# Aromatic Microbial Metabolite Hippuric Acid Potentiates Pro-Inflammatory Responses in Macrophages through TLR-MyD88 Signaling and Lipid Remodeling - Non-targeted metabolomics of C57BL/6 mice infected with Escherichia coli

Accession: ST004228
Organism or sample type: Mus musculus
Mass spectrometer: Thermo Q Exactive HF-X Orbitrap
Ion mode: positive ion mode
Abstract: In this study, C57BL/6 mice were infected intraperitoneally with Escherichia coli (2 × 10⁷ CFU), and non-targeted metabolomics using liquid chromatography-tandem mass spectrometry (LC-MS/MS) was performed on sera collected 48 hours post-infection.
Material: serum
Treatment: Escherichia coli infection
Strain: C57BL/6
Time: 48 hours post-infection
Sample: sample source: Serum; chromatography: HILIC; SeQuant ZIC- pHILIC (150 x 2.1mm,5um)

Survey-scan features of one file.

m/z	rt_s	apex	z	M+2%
239.1396	1515	7.6e6	-	-
171.1133	1515	7.3e6	-	-
135.1020	1515	7.1e6	-	-
171.1133	1520	7.5e6	-	-
135.1020	1520	7.4e6	-	-
212.0957	1521	2.9e7	-	-
239.1397	1521	7.9e6	-	-
194.0852	1521	6.1e6	-	-
104.0710	1525	1.4e7	-	-
151.0970	1525	7.8e6	-	-
104.0710	1530	1.4e7	-	-
104.0710	1535	1.4e7	-	-
151.0970	1535	7.7e6	-	-
130.1595	1535	6.0e6	-	-
135.1020	1536	7.4e6	-	-
114.0918	1536	6.0e6	-	-
212.0957	1537	2.9e7	-	-
149.0238	1537	8.6e6	-	-
212.0957	1545	3.0e7	-	-
104.0710	1545	1.3e7	-	-
239.1397	1545	7.9e6	-	-
104.0710	1548	1.4e7	-	-
171.1133	1548	7.5e6	-	-
194.0852	1548	6.1e6	-	-
212.0957	1552	3.1e7	-	-
239.1396	1552	7.9e6	-	-
195.1233	1557	6.0e6	-	-
